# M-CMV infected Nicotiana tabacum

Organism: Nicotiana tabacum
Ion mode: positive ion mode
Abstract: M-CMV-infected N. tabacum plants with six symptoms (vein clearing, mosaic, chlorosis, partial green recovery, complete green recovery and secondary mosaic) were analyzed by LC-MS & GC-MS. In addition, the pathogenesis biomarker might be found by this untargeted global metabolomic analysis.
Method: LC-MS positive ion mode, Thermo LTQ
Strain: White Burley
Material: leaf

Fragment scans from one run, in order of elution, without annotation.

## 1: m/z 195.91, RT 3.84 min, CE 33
- 133.98 : 3%
- 163.02 : 18%
- 163.93 : 100%
- 167.14 : 4%
- 177.06 : 5%
- 178.08 : 6%
- 179.06 : 7%
- 181.91 : 4%

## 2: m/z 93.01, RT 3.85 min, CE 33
- 60.91 : 23%
- 74.95 : 1%
- 77.08 : 1%
- 80.91 : 1%
- 93.18 : 100%

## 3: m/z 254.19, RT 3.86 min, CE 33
- 148.96 : 3%
- 237.01 : 100%

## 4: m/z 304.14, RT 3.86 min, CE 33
- 166.16 : 3%
- 198.98 : 19%
- 260.23 : 5%
- 271.22 : 2%
- 285.16 : 8%
- 286.03 : 6%
- 286.86 : 100%

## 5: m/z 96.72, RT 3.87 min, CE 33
- 95.97 : 100%
- 96.91 : 88%

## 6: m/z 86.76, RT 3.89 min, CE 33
- 59.02 : 1%
- 68.94 : 1%
- 86.82 : 100%

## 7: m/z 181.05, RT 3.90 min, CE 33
- 132.25 : 8%
- 133.11 : 71%
- 134.06 : 100%
- 135.04 : 18%
- 148.93 : 4%
- 160.93 : 2%
- 162.04 : 5%
- 162.99 : 33%
- 164.08 : 2%

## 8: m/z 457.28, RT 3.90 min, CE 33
- 133.13 : 7%
- 191.15 : 44%
- 209.01 : 19%
- 403.22 : 6%
- 421.10 : 27%
- 439.13 : 100%

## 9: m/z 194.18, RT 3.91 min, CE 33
- 165.01 : 3%
- 166.01 : 100%
- 166.97 : 22%

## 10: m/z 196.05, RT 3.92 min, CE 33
- 134.00 : 2%
- 163.14 : 17%
- 163.93 : 69%
- 165.96 : 14%
- 167.03 : 100%
- 168.01 : 11%
- 177.08 : 4%
- 178.07 : 3%
- 181.89 : 4%

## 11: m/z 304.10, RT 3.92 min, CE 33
- 198.97 : 22%
- 285.21 : 7%
- 286.24 : 20%
- 286.87 : 100%

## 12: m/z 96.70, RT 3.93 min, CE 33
- 69.01 : 1%
- 96.93 : 100%

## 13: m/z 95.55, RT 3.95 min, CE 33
- 94.92 : 50%
- 96.01 : 100%

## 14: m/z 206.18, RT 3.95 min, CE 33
- 187.09 : 4%
- 188.96 : 100%

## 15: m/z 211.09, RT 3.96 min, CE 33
- 135.13 : 6%
- 137.04 : 5%
- 149.03 : 54%
- 150.02 : 5%
- 150.93 : 8%
- 155.14 : 5%
- 164.18 : 7%
- 165.07 : 7%
- 175.04 : 9%
- 177.94 : 26%
- 179.09 : 11%
- 192.23 : 24%
- 193.04 : 100%
- 194.07 : 17%

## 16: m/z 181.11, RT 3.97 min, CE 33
- 131.96 : 6%
- 133.03 : 75%
- 133.95 : 100%
- 134.93 : 21%
- 149.03 : 4%
- 161.00 : 3%
- 162.14 : 5%
- 163.04 : 30%
- 164.17 : 3%

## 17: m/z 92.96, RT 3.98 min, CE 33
- 60.96 : 54%
- 74.73 : 2%
- 75.94 : 1%
- 92.92 : 100%

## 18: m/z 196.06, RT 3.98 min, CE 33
- 149.19 : 6%
- 150.06 : 100%
- 162.90 : 15%
- 163.83 : 41%
- 177.12 : 3%
- 178.05 : 2%

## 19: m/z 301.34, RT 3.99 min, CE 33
- 132.88 : 100%
- 133.97 : 78%
- 270.25 : 6%
- 271.26 : 8%

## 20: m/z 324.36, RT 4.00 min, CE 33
- 172.00 : 6%
- 189.12 : 3%
- 190.09 : 49%
- 191.07 : 9%
- 293.45 : 14%
- 294.31 : 100%
- 295.28 : 20%
- 306.45 : 2%

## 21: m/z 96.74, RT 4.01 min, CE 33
- 95.91 : 100%
- 96.87 : 67%

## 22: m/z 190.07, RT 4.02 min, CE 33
- 155.08 : 5%
- 172.89 : 100%

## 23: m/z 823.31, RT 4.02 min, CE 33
- 506.37 : 14%
- 536.26 : 9%
- 538.24 : 100%
- 627.37 : 10%
- 628.25 : 10%
- 643.44 : 12%
- 659.40 : 19%
- 660.40 : 15%
- 698.42 : 14%
- 699.52 : 10%
- 700.32 : 44%
- 789.51 : 7%
- 804.56 : 9%
- 805.35 : 43%

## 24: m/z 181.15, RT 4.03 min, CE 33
- 131.95 : 7%
- 132.97 : 78%
- 133.98 : 100%
- 135.03 : 23%
- 149.01 : 5%
- 160.91 : 3%
- 161.90 : 5%
- 162.98 : 27%
- 163.98 : 3%

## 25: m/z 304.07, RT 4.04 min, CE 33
- 199.12 : 20%
- 285.22 : 8%
- 286.13 : 9%
- 286.88 : 100%

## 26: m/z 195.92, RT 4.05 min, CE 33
- 133.93 : 6%
- 135.01 : 3%
- 150.05 : 3%
- 163.23 : 72%
- 164.03 : 100%
- 177.05 : 12%
- 177.98 : 5%
- 179.07 : 4%
- 181.72 : 6%

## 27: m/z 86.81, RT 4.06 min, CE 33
- 68.79 : 1%
- 86.89 : 100%

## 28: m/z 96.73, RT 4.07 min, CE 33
- 95.88 : 100%
- 96.85 : 68%

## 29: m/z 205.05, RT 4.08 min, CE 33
- 148.97 : 8%
- 169.26 : 14%
- 170.06 : 20%
- 172.89 : 2%
- 186.05 : 55%
- 187.05 : 100%
- 188.03 : 6%

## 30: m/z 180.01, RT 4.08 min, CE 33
- 94.88 : 3%
- 131.92 : 30%
- 133.00 : 100%
- 133.97 : 57%
- 135.03 : 8%
- 148.09 : 3%
- 150.99 : 4%
- 160.99 : 8%
- 162.23 : 14%
- 162.93 : 58%

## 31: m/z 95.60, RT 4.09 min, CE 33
- 94.84 : 49%
- 95.96 : 100%

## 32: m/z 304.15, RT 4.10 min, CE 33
- 199.15 : 24%
- 285.18 : 7%
- 286.30 : 22%
- 286.91 : 100%

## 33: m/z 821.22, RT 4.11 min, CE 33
- 285.31 : 3%
- 303.23 : 6%
- 583.49 : 5%
- 627.35 : 44%
- 641.48 : 26%
- 659.28 : 100%
- 789.40 : 7%
- 803.46 : 30%

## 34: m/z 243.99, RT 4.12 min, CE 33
- 140.01 : 4%
- 211.00 : 2%
- 225.12 : 4%
- 226.43 : 16%
- 227.08 : 100%

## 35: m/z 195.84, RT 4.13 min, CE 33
- 134.09 : 6%
- 135.13 : 3%
- 162.98 : 29%
- 163.88 : 100%
- 166.98 : 3%
- 177.04 : 5%
- 178.10 : 4%
- 179.13 : 2%
- 181.95 : 2%

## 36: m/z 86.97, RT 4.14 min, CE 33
- 68.95 : 2%
- 86.88 : 100%

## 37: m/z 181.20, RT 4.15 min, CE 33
- 131.93 : 7%
- 132.99 : 65%
- 133.96 : 100%
- 134.97 : 27%
- 136.02 : 2%
- 148.95 : 4%
- 160.98 : 2%
- 162.00 : 4%
- 163.02 : 61%
- 164.10 : 3%

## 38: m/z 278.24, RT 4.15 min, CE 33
- 90.89 : 14%
- 104.98 : 14%
- 116.95 : 17%
- 155.05 : 11%
- 190.94 : 11%
- 192.17 : 2%
- 205.18 : 3%
- 233.17 : 100%
- 234.21 : 18%

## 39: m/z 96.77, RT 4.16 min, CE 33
- 96.00 : 64%
- 97.05 : 100%

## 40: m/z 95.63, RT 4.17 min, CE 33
- 62.92 : 1%
- 66.98 : 1%
- 95.82 : 100%

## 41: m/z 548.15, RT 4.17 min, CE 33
- 369.31 : 2%
- 385.17 : 18%
- 386.34 : 3%
- 525.13 : 3%
- 529.62 : 4%
- 530.42 : 20%
- 531.32 : 100%

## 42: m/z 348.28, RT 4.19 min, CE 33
- 192.22 : 2%
- 193.31 : 3%
- 209.10 : 9%
- 227.10 : 3%
- 313.14 : 12%
- 331.05 : 100%

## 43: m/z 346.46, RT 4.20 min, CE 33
- 122.05 : 3%
- 178.24 : 8%
- 179.20 : 5%
- 180.21 : 11%
- 192.14 : 100%
- 193.17 : 13%
- 260.34 : 7%
- 300.44 : 6%
- 301.35 : 2%
- 302.34 : 16%
- 303.42 : 3%
- 327.28 : 3%
- 328.39 : 9%
- 329.23 : 5%

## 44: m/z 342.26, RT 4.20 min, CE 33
- 325.18 : 100%

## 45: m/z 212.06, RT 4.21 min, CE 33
- 195.02 : 100%

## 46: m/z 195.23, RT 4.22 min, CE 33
- 133.12 : 11%
- 133.98 : 100%
- 134.96 : 29%

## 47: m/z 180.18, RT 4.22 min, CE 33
- 132.10 : 14%
- 133.06 : 94%
- 134.00 : 100%
- 135.08 : 17%
- 147.92 : 2%
- 161.03 : 6%
- 162.06 : 7%
- 163.05 : 63%

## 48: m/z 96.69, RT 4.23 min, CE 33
- 95.82 : 100%
- 96.93 : 63%

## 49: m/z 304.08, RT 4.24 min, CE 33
- 199.07 : 18%
- 285.29 : 8%
- 285.95 : 5%
- 286.75 : 100%
- 288.02 : 4%

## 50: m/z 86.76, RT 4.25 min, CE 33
- 68.80 : 1%
- 86.92 : 100%

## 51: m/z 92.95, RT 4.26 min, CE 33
- 60.82 : 57%
- 61.56 : 1%
- 74.82 : 2%
- 92.92 : 100%

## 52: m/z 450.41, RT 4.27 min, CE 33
- 433.42 : 100%

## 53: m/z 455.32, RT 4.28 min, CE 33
- 239.12 : 9%
- 245.19 : 8%
- 257.16 : 7%
- 287.36 : 5%
- 309.41 : 8%
- 311.11 : 8%
- 327.16 : 100%
- 328.33 : 20%
- 367.22 : 14%
- 385.41 : 7%
- 411.29 : 52%
- 412.23 : 7%
- 436.49 : 33%
- 437.46 : 23%

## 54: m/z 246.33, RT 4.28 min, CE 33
- 88.03 : 14%
- 101.85 : 13%
- 105.89 : 16%
- 202.17 : 6%
- 228.31 : 100%
- 229.35 : 17%

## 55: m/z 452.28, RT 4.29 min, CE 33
- 434.44 : 100%
- 435.43 : 17%

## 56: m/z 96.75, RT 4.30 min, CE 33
- 95.87 : 100%
- 96.86 : 79%

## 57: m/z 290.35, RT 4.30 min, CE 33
- 228.23 : 100%
- 229.24 : 15%
- 272.29 : 12%
- 273.25 : 2%

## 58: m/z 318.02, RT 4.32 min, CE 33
- 144.96 : 6%
- 184.98 : 69%
- 229.19 : 4%
- 246.64 : 5%
- 247.25 : 44%
- 265.04 : 91%
- 271.15 : 5%
- 281.26 : 5%
- 283.16 : 100%
- 285.13 : 5%
- 289.39 : 6%
- 299.29 : 17%
- 300.34 : 13%
- 301.32 : 6%

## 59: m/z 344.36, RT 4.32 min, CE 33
- 222.09 : 7%
- 223.18 : 25%
- 237.23 : 60%
- 238.22 : 10%
- 299.22 : 5%
- 300.23 : 7%
- 313.18 : 6%
- 314.23 : 7%
- 325.33 : 8%
- 326.40 : 7%
- 327.30 : 25%
- 328.47 : 77%
- 329.35 : 100%
- 330.47 : 24%

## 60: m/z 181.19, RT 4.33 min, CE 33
- 132.03 : 6%
- 132.96 : 69%
- 134.02 : 100%
- 135.04 : 26%
- 149.09 : 7%
- 161.93 : 5%
- 162.95 : 32%
- 164.09 : 4%
